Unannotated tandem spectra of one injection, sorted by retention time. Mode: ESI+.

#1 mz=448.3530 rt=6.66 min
106.069 / 100
108.085 / 165
124.080 / 150
134.064 / 114
136.080 / 999
137.084 / 123
152.075 / 517
430.342 / 183
431.350 / 51

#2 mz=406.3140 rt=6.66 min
81.049 / 180
95.065 / 61
138.070 / 999
139.072 / 155

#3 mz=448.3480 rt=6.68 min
106.069 / 199
107.088 / 45
108.085 / 211
124.079 / 175
134.064 / 450
136.079 / 999
137.084 / 135
145.090 / 82
150.060 / 278
152.075 / 616
153.079 / 71
159.118 / 79
174.092 / 78
430.345 / 236
431.345 / 82
432.307 / 46

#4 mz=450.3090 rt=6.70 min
79.057 / 73
94.067 / 111
105.074 / 120
106.070 / 441
118.069 / 77
124.082 / 67
134.064 / 999
135.065 / 184
136.082 / 274
137.084 / 79
144.084 / 119
145.094 / 271
146.095 / 138
150.059 / 559
159.119 / 96
174.103 / 72
432.301 / 241
433.307 / 77

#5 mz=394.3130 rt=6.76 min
81.048 / 284
95.065 / 105
138.070 / 999
139.072 / 58
156.079 / 47

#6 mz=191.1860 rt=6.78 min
77.043 / 473
78.987 / 98
79.057 / 228
91.057 / 999
92.060 / 87
93.074 / 500
95.091 / 123
105.074 / 479
106.075 / 81
107.054 / 140
107.090 / 193
109.107 / 69
117.073 / 109
119.090 / 83
120.086 / 73
121.108 / 88
135.048 / 101
135.123 / 89

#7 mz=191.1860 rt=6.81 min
77.041 / 214
78.044 / 72
79.059 / 140
81.077 / 77
91.059 / 999
92.060 / 236
93.073 / 755
94.083 / 67
95.084 / 77
103.045 / 122
105.073 / 586
107.052 / 241
107.091 / 371
109.102 / 70
121.105 / 589
135.045 / 108
135.055 / 133
143.096 / 63

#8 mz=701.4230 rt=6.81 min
169.051 / 101
187.064 / 78
235.186 / 80
267.195 / 74
315.113 / 715
316.117 / 46
333.125 / 112
409.301 / 999
410.290 / 48
410.310 / 150
413.255 / 132
555.362 / 381
556.352 / 144
559.319 / 107
560.320 / 92
701.424 / 395

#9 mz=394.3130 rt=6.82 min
81.048 / 236
95.064 / 56
138.071 / 999
139.071 / 125
156.083 / 68

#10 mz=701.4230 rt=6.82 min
169.051 / 219
225.133 / 62
267.196 / 431
315.112 / 887
316.112 / 90
409.303 / 999
410.304 / 237
411.318 / 42
414.266 / 47
449.136 / 50
478.294 / 42
555.358 / 584
556.355 / 148
559.314 / 184
560.330 / 122
701.419 / 718

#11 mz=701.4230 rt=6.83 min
115.054 / 133
169.047 / 171
267.198 / 149
315.112 / 999
316.113 / 90
317.114 / 74
333.115 / 135
371.280 / 72
409.301 / 949
410.302 / 246
411.308 / 81
413.251 / 134
522.381 / 102
555.358 / 595
557.365 / 128
559.318 / 281
613.298 / 139
701.417 / 908

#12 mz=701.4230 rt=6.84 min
95.075 / 107
187.081 / 121
253.064 / 113
267.198 / 248
315.114 / 533
333.128 / 203
409.297 / 999
409.339 / 65
410.309 / 125
555.357 / 373
556.383 / 40
559.316 / 119
701.418 / 375

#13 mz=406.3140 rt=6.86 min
81.049 / 305
95.063 / 62
138.070 / 999
139.073 / 69
156.081 / 108
330.160 / 49

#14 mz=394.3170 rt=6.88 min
81.048 / 261
138.070 / 999
139.074 / 106
156.080 / 41

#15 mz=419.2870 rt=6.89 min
91.058 / 999
92.060 / 54
95.088 / 85
138.069 / 81
184.953 / 66
293.146 / 41
419.289 / 659

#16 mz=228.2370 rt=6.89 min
100.084 / 60
101.089 / 52
102.100 / 52
103.093 / 60
109.107 / 60
116.109 / 302
121.080 / 56
122.950 / 47
124.091 / 121
130.125 / 265
131.129 / 52
144.083 / 60
162.129 / 84
166.074 / 47
228.239 / 999

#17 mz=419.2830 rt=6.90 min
91.058 / 999
121.013 / 53
184.949 / 179
194.101 / 42
419.287 / 712

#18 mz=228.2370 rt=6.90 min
71.088 / 150
72.049 / 293
81.073 / 178
91.058 / 50
93.078 / 61
100.081 / 284
102.094 / 307
107.067 / 48
116.108 / 178
130.129 / 281
132.912 / 303
138.954 / 56
141.106 / 48
145.104 / 50
148.091 / 46
149.079 / 54
158.159 / 54
228.238 / 999

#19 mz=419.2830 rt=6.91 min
91.057 / 999
121.015 / 49
184.953 / 125
202.950 / 48
256.029 / 43
293.142 / 67
419.285 / 953

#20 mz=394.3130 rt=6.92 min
81.048 / 202
89.943 / 42
98.101 / 134
138.071 / 999
139.075 / 54
140.147 / 604
156.078 / 40
234.041 / 57

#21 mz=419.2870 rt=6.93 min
91.057 / 336
92.060 / 26
112.050 / 21
121.018 / 19
138.068 / 15
142.067 / 22
171.066 / 20
181.105 / 23
184.954 / 65
193.095 / 22
293.146 / 101
410.454 / 25
419.287 / 999

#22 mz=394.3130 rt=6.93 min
81.047 / 157
96.083 / 72
98.100 / 129
138.070 / 783
140.148 / 999
141.149 / 61
146.007 / 47
156.078 / 48
234.044 / 118

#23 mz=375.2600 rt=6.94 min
95.061 / 29
112.073 / 57
121.028 / 32
141.064 / 36
149.022 / 56
149.032 / 40
150.058 / 37
157.064 / 33
218.082 / 53
249.111 / 222
250.119 / 61
274.115 / 31
278.849 / 41
289.150 / 99
304.175 / 33
337.001 / 123
375.261 / 999

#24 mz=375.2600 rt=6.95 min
75.026 / 43
87.044 / 48
91.935 / 157
95.073 / 38
123.074 / 34
136.081 / 48
141.055 / 37
149.023 / 40
149.059 / 41
185.094 / 40
186.109 / 122
195.087 / 43
202.068 / 34
249.112 / 75
303.091 / 37
375.257 / 999

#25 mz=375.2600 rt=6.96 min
109.074 / 16
118.990 / 16
135.116 / 17
153.097 / 13
159.051 / 31
185.102 / 28
200.120 / 16
234.822 / 24
236.829 / 13
249.103 / 100
257.126 / 17
262.209 / 16
285.132 / 14
375.256 / 999

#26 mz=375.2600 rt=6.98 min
138.955 / 11
159.043 / 12
177.067 / 13
185.100 / 12
194.085 / 11
220.108 / 12
249.115 / 115
258.259 / 12
272.837 / 12
289.147 / 12
311.300 / 13
320.854 / 16
323.153 / 11
334.878 / 14
337.866 / 15
346.761 / 15
353.210 / 16
375.256 / 999

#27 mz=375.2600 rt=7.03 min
105.073 / 17
131.092 / 25
135.119 / 40
149.034 / 17
154.089 / 17
190.162 / 16
217.105 / 19
217.839 / 34
248.112 / 17
249.111 / 240
250.104 / 25
279.905 / 16
287.169 / 21
302.315 / 19
347.360 / 20
375.256 / 999

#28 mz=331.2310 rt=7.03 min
68.014 / 56
89.045 / 77
93.069 / 122
106.085 / 54
108.048 / 999
109.057 / 56
126.060 / 56
141.979 / 68
162.072 / 60
169.030 / 83
191.093 / 66
212.887 / 215
213.161 / 66
215.090 / 68
216.933 / 132
257.169 / 64
257.220 / 58
270.285 / 60

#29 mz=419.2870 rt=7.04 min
74.070 / 27
83.013 / 28
92.064 / 32
118.063 / 28
126.072 / 109
137.089 / 64
138.068 / 28
140.115 / 29
142.065 / 41
156.077 / 58
199.100 / 54
212.031 / 34
237.233 / 28
287.165 / 30
293.137 / 28
306.249 / 36
333.170 / 96
419.285 / 999

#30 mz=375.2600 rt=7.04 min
86.099 / 32
95.054 / 28
96.053 / 26
98.043 / 30
107.065 / 28
108.096 / 27
126.038 / 26
127.040 / 81
129.042 / 122
147.117 / 28
176.984 / 27
184.082 / 43
188.077 / 38
247.184 / 26
249.116 / 177
311.389 / 27
333.830 / 26
375.259 / 999

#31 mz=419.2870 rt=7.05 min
89.066 / 42
112.052 / 31
120.079 / 31
127.079 / 33
136.080 / 67
137.086 / 29
138.076 / 77
139.073 / 36
141.074 / 29
142.977 / 50
156.090 / 40
186.097 / 179
194.131 / 46
210.127 / 68
281.336 / 49
293.140 / 127
333.310 / 30
419.285 / 999

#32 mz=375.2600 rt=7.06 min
79.056 / 51
90.055 / 49
95.086 / 74
98.064 / 91
106.079 / 53
121.078 / 112
129.073 / 57
131.089 / 57
133.086 / 55
149.033 / 51
157.060 / 57
171.079 / 51
197.141 / 53
242.116 / 72
250.099 / 62
320.133 / 53
371.411 / 78
375.258 / 999

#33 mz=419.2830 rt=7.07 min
91.055 / 54
97.033 / 43
108.084 / 108
121.100 / 43
136.078 / 308
138.075 / 30
157.112 / 32
163.097 / 67
203.973 / 44
274.763 / 55
275.093 / 30
293.056 / 31
293.151 / 30
305.040 / 32
309.842 / 49
358.829 / 32
402.073 / 47
419.285 / 999

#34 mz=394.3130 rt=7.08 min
81.048 / 268
138.070 / 999
139.071 / 210

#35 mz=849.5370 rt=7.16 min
136.054 / 48
199.992 / 563
201.991 / 127
218.004 / 105
337.054 / 999
338.058 / 66
339.053 / 259
456.239 / 101
593.296 / 50

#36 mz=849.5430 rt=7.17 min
138.069 / 42
199.993 / 530
201.991 / 139
218.002 / 96
337.054 / 999
338.062 / 41
339.054 / 262
456.236 / 115
593.303 / 43

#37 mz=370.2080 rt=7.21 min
121.032 / 44
149.027 / 999
150.029 / 73
196.066 / 95
211.068 / 89
212.077 / 131
238.055 / 219
240.071 / 142

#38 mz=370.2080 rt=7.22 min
121.032 / 110
149.028 / 999
150.031 / 69
180.052 / 48
182.066 / 45
211.069 / 79
212.077 / 178
238.043 / 47
238.058 / 245
239.059 / 49
240.072 / 202

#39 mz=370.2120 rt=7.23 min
121.032 / 144
149.027 / 999
211.068 / 71
212.077 / 95
238.057 / 273
240.058 / 57

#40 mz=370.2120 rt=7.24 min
121.032 / 158
133.033 / 80
149.028 / 999
150.029 / 84
183.070 / 64
194.071 / 92
198.153 / 48
211.068 / 42
212.074 / 270
213.080 / 56
223.042 / 53
238.058 / 194
240.074 / 191
241.074 / 43

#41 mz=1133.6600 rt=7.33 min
595.331 / 6
1133.659 / 999

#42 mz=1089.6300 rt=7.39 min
287.152 / 5
331.180 / 7
463.261 / 7
551.313 / 8
639.366 / 9
1089.631 / 999

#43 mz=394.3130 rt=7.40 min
81.047 / 366
138.070 / 999
139.074 / 116
156.079 / 93

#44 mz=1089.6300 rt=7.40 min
551.300 / 7
1089.629 / 999

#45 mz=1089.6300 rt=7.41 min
271.157 / 6
463.256 / 5
551.313 / 7
639.390 / 6
1089.630 / 999

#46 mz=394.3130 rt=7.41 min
81.048 / 259
138.070 / 999
156.082 / 104

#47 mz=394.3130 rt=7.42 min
81.049 / 280
138.071 / 999
156.083 / 71

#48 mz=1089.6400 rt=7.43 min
551.313 / 5
639.369 / 6
1089.631 / 999

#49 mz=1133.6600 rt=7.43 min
199.095 / 6
1133.657 / 999

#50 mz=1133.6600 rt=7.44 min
683.395 / 9
1133.657 / 999

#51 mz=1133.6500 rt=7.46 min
214.126 / 5
507.286 / 10
655.344 / 6
772.780 / 6
1133.656 / 999

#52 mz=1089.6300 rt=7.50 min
551.314 / 10
639.368 / 5
1089.629 / 999

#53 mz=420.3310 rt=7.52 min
81.048 / 239
138.070 / 999
139.071 / 183

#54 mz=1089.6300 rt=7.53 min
655.353 / 5
1089.629 / 999

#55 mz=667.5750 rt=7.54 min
70.068 / 72
115.090 / 999
116.074 / 120
116.093 / 49
306.288 / 47
333.296 / 78
351.306 / 59
352.293 / 221
369.323 / 70

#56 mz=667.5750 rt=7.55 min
70.068 / 121
115.090 / 999
116.075 / 162
333.297 / 57
351.309 / 79
352.293 / 193
353.295 / 45

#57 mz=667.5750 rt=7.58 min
70.068 / 142
115.091 / 999
116.075 / 179
116.094 / 41
333.297 / 84
351.309 / 121
352.295 / 245
353.298 / 47
369.319 / 44

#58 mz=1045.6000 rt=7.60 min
331.176 / 6
419.233 / 6
479.258 / 5
507.289 / 7
595.339 / 9
611.339 / 5
1045.605 / 999

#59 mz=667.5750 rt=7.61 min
70.068 / 151
115.090 / 999
116.076 / 220
333.297 / 102
351.308 / 125
352.294 / 278
353.296 / 44
369.321 / 45

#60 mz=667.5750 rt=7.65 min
70.069 / 134
115.090 / 999
116.075 / 194
333.298 / 81
351.307 / 124
352.294 / 241
369.319 / 40

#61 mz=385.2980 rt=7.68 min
71.088 / 18
77.047 / 19
81.072 / 18
95.088 / 25
98.104 / 50
109.102 / 29
133.996 / 20
224.143 / 19
225.900 / 25
236.042 / 23
237.234 / 34
264.185 / 22
269.840 / 41
287.860 / 102
347.195 / 19
385.298 / 999

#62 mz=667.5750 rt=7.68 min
70.068 / 113
115.090 / 999
116.075 / 154
333.298 / 73
351.309 / 89
352.293 / 198

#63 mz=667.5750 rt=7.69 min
70.068 / 126
115.090 / 999
116.074 / 160
116.093 / 47
333.296 / 81
351.308 / 111
352.293 / 207
353.296 / 42
369.319 / 41

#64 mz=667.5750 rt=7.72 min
70.068 / 97
115.090 / 999
116.075 / 181
116.094 / 42
333.297 / 87
351.307 / 108
352.293 / 225

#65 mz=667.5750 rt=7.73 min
70.069 / 140
115.090 / 999
116.075 / 177
333.301 / 69
351.308 / 108
352.292 / 187
353.293 / 74
369.316 / 52

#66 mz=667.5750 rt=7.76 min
70.068 / 134
115.090 / 999
116.074 / 122
116.092 / 61
333.296 / 65
351.307 / 107
352.298 / 144
353.301 / 46

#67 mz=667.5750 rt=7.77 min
70.069 / 116
115.091 / 999
116.074 / 158
133.104 / 40
237.228 / 48
333.298 / 83
351.310 / 86
352.294 / 235
369.322 / 42

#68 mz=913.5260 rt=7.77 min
142.065 / 5
156.079 / 6
199.098 / 15
200.106 / 10
214.123 / 10
215.096 / 6
243.125 / 15
271.157 / 14
287.152 / 19
303.151 / 6
331.186 / 7
375.210 / 15
463.261 / 18
479.257 / 6
913.523 / 999

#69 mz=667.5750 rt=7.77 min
70.069 / 121
115.090 / 999
116.075 / 205
116.097 / 44
333.297 / 46
351.309 / 103
352.296 / 203
369.317 / 52

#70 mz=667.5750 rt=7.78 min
70.068 / 107
97.078 / 41
115.090 / 999
116.077 / 167
333.296 / 76
351.311 / 89
352.291 / 208

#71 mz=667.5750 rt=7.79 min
70.069 / 99
115.090 / 999
116.075 / 130
116.093 / 41
333.298 / 122
351.307 / 110
352.294 / 169
353.303 / 42

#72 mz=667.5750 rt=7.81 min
70.067 / 130
115.091 / 999
116.074 / 176
116.094 / 58
237.232 / 47
305.300 / 42
333.297 / 92
351.305 / 92
352.292 / 177
353.294 / 59
369.321 / 44

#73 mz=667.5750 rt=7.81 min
70.069 / 129
115.090 / 999
116.074 / 143
333.297 / 92
351.310 / 64
352.295 / 242
353.298 / 42

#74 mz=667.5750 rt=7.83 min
70.069 / 83
115.091 / 999
116.076 / 160
333.300 / 103
351.308 / 91
352.294 / 210

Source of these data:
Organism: Burkholderia glumae
Instrument: Xevo G2 Q-Tof
Preparation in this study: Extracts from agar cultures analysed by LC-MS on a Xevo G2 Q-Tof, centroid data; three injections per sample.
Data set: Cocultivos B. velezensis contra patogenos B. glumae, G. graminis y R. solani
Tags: coculture
